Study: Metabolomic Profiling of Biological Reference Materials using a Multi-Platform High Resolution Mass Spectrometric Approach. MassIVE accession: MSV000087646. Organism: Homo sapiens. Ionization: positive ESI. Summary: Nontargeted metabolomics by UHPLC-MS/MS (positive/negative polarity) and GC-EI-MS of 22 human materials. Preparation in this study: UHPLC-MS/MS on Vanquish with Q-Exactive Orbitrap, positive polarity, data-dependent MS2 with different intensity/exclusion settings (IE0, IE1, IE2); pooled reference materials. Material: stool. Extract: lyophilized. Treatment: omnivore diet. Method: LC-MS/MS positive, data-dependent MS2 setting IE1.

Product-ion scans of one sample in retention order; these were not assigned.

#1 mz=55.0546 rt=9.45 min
51.023; 2
53.003; 18
53.039; 39
55.055; 100

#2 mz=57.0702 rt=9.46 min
53.003; 100

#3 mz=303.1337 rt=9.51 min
86.096; 25
87.100; 9
136.076; 21
140.070; 14
141.079; 7
142.086; 26
144.138; 18
150.055; 8
158.118; 10
162.055; 100
226.085; 6
230.118; 5
243.113; 6
257.128; 8
258.111; 5
261.124; 12
279.134; 8
285.074; 6
285.121; 12
285.185; 4
286.106; 16
303.137; 64

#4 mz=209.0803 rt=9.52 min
81.033; 4
93.070; 5
95.049; 5
107.086; 8
121.101; 7
123.044; 21
131.085; 8
135.081; 8
145.101; 7
149.060; 70
149.096; 11
163.075; 24
163.086; 7
163.111; 17
167.071; 7
173.096; 5
181.098; 7
191.070; 15
191.106; 14
209.078; 100

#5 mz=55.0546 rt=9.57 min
51.023; 2
53.003; 18
53.039; 36
55.055; 100

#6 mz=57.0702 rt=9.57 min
53.003; 100

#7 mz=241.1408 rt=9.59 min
57.034; 5
87.942; 2
125.060; 5
142.912; 2
185.092; 100
188.022; 2
195.101; 4
223.085; 19
241.140; 66

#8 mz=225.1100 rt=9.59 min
92.078; 4
92.083; 3
105.070; 3
113.954; 3
151.076; 4
179.071; 4
179.119; 4
207.101; 11
225.108; 100

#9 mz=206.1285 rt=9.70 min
116.053; 21
139.880; 3
146.060; 10
154.089; 3
164.056; 3
180.137; 3
188.070; 6
192.047; 3
206.129; 100

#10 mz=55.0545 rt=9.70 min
51.023; 1
53.003; 18
53.039; 41
55.055; 100

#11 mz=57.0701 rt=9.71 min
53.003; 100

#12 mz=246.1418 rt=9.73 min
67.036; 3
70.065; 3
122.104; 7
136.934; 3
147.116; 3
182.128; 5
182.154; 57
191.774; 3
200.164; 100
210.148; 4
217.103; 5
228.159; 9
229.105; 16

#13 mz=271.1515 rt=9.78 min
151.039; 1
171.117; 1
219.832; 1
222.044; 1
230.011; 1
240.054; 1
247.998; 1
248.023; 13
253.195; 1
266.004; 1
266.033; 21
271.151; 100

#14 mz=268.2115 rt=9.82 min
53.933; 24
60.065; 26
91.022; 30
136.062; 100
144.953; 35
168.182; 32
186.146; 30
250.112; 35
268.213; 53

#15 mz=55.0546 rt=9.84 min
51.023; 1
53.003; 18
53.039; 33
55.055; 100

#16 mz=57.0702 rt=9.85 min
53.003; 100

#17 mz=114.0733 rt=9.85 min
71.029; 2
72.081; 7
72.937; 62
73.047; 22
86.071; 4
90.948; 40
91.057; 100
93.037; 2
108.958; 9
109.068; 2

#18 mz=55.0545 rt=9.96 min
51.023; 1
53.003; 16
53.039; 34
55.055; 100

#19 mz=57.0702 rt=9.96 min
53.003; 100

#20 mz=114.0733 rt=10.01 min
71.029; 4
72.081; 8
72.937; 57
73.047; 25
81.000; 2
86.071; 4
90.948; 35
91.057; 100
93.037; 3
108.958; 10

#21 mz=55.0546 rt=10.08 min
51.023; 2
53.003; 16
53.039; 39
55.055; 100

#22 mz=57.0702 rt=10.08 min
53.003; 100

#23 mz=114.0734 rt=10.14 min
71.029; 5
72.081; 7
72.937; 48
73.047; 22
80.034; 2
86.071; 3
90.948; 32
91.057; 100
93.037; 3
108.958; 7

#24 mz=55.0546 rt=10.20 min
51.023; 1
53.003; 18
53.039; 33
55.055; 100

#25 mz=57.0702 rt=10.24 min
53.002; 100

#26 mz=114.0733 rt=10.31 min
71.029; 3
72.081; 7
72.937; 44
73.047; 24
79.021; 2
86.071; 3
90.948; 26
91.057; 100
93.037; 2
108.958; 7

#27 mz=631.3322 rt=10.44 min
74.949; 2
92.078; 5
155.005; 2
164.070; 29
182.081; 100
198.785; 2
272.128; 2
289.154; 19
290.138; 10
307.165; 45
583.280; 2

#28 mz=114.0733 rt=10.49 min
71.029; 2
72.081; 5
72.937; 40
73.047; 22
86.071; 4
90.948; 25
91.057; 100
93.037; 3
108.958; 6

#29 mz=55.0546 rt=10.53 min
51.023; 1
53.003; 18
53.039; 40
55.055; 100

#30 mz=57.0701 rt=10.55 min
53.003; 100

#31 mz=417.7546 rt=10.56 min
73.028; 6
107.049; 5
165.055; 34
166.058; 24
167.059; 2
207.065; 9
208.068; 8
240.074; 2
251.091; 23
252.095; 31
253.096; 4
271.096; 2
272.100; 4
357.133; 15
358.136; 100
359.139; 16

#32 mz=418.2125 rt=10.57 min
72.081; 5
73.028; 3
92.080; 3
107.049; 3
165.055; 23
166.058; 17
166.087; 4
167.060; 11
207.065; 4
208.069; 5
209.070; 4
249.160; 3
251.091; 11
252.094; 18
253.097; 21
273.105; 3
293.150; 6
294.157; 24
319.165; 6
358.136; 22
359.139; 100
359.185; 3

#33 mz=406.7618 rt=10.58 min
87.044; 23
89.060; 100
133.086; 43

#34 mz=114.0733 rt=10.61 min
71.029; 2
72.081; 6
72.937; 35
73.047; 23
86.071; 3
90.948; 22
91.057; 100
108.958; 5

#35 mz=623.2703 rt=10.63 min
89.060; 6
92.077; 6
92.082; 6
114.893; 3
150.012; 3
193.903; 3
241.204; 3
257.128; 46
259.143; 6
285.123; 15
303.134; 100
335.988; 3
342.806; 4
373.743; 3
471.328; 3
589.311; 34
589.810; 7

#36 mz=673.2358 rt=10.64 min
72.085; 2
83.026; 3
102.975; 3
182.081; 5
239.115; 3
281.126; 6
307.921; 3
319.167; 3
325.116; 32
343.126; 53
353.100; 100
468.946; 3

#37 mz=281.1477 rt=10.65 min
72.983; 1
92.082; 1
123.045; 1
167.106; 2
168.063; 8
179.107; 1
182.079; 31
232.936; 1
245.118; 1
263.135; 2
281.148; 100

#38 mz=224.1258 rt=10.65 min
50.975; 2
69.975; 2
116.966; 3
156.997; 3
199.045; 4
206.119; 4
224.126; 100

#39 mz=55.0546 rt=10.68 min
51.023; 1
52.078; 1
53.003; 17
53.039; 37
55.055; 100

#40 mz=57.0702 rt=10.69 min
53.003; 100

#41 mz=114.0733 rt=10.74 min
71.029; 2
72.081; 4
72.937; 32
73.047; 23
86.071; 3
90.948; 20
91.057; 100
93.037; 2
108.958; 6

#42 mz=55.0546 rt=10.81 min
51.023; 1
53.003; 18
53.039; 38
55.055; 100

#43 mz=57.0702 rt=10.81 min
53.003; 100

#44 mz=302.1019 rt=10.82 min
82.949; 2
136.075; 3
162.054; 6
169.162; 3
188.033; 2
188.069; 3
202.989; 2
214.084; 8
228.101; 11
232.138; 2
242.079; 7
242.100; 4
256.095; 100
256.116; 12
274.106; 4
284.090; 78
302.100; 98

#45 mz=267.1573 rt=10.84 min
69.070; 2
81.070; 4
98.067; 2
104.041; 2
107.049; 11
107.085; 2
131.049; 4
144.080; 3
145.064; 3
147.080; 2
169.064; 2
173.060; 24
205.120; 8
207.080; 9
221.096; 10
225.091; 80
231.137; 3
239.105; 3
249.068; 3
249.091; 36
249.146; 3
267.156; 100

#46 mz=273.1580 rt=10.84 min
84.081; 3
92.081; 3
129.102; 3
130.065; 6
144.081; 4
144.102; 4
145.101; 3
148.076; 4
168.080; 19
188.070; 12
196.112; 19
198.127; 3
200.070; 3
200.144; 15
210.127; 8
214.085; 8
238.122; 3
238.170; 2
255.108; 3
255.173; 4
256.133; 100
256.160; 5

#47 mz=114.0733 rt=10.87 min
71.029; 3
72.081; 5
72.937; 29
73.047; 24
79.021; 2
86.071; 2
90.948; 19
91.057; 100
93.037; 2
108.958; 6

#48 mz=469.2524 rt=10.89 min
89.060; 4
343.164; 6
344.171; 58
345.176; 100
425.226; 3
469.252; 76

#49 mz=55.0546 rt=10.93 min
51.023; 1
53.003; 18
53.039; 34
55.055; 100

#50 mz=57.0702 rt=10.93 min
53.003; 100

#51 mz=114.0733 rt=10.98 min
71.029; 4
72.081; 6
72.937; 39
73.047; 24
79.021; 2
86.071; 3
90.948; 22
91.057; 100
93.037; 2
108.958; 6

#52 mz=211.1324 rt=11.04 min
55.018; 9
67.054; 10
69.070; 9
81.033; 11
81.070; 33
83.049; 9
83.085; 11
91.054; 16
92.079; 9
93.070; 9
95.085; 8
97.065; 11
105.070; 13
107.085; 9
119.085; 18
121.101; 19
123.117; 28
147.117; 100
157.101; 21
165.127; 22
175.112; 33
193.122; 23

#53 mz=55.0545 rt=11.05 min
51.023; 2
51.906; 1
53.003; 18
53.039; 35
55.055; 100

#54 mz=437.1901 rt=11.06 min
99.044; 3
117.055; 3
126.090; 3
133.065; 2
190.086; 3
216.101; 2
258.112; 12
276.121; 3
286.107; 7
299.092; 3
300.138; 3
304.117; 100
310.759; 3
321.143; 8

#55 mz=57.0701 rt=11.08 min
53.002; 100

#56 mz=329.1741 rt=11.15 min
91.054; 8
93.070; 11
95.086; 8
105.070; 7
133.101; 10
149.096; 9
151.075; 53
151.112; 16
165.091; 12
184.169; 12
191.106; 8
237.164; 12
241.158; 7
255.173; 32
259.169; 25
265.158; 12
273.184; 22
283.169; 55
293.153; 8
301.180; 82
311.164; 25
329.177; 100

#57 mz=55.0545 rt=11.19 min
51.023; 1
53.003; 15
53.039; 36
55.055; 100

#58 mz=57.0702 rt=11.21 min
53.003; 100

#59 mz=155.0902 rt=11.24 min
72.937; 12
90.948; 8
95.049; 6
98.078; 3
108.958; 2
113.964; 31
126.092; 100
131.974; 20
155.090; 63

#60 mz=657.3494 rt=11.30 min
92.082; 4
138.091; 4
148.076; 8
149.020; 2
150.055; 5
152.070; 4
166.086; 31
224.093; 3
225.095; 3
231.149; 4
272.128; 7
273.160; 21
289.154; 53
290.139; 21
291.139; 4
291.169; 33
301.155; 11
307.165; 100
319.165; 51
339.132; 5
351.191; 8
625.435; 3

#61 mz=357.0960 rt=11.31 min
247.034; 4
247.060; 100
307.116; 3
325.106; 2
339.231; 4
357.099; 6

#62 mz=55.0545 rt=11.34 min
51.023; 1
53.003; 19
53.039; 40
55.055; 100

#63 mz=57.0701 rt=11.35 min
53.003; 100
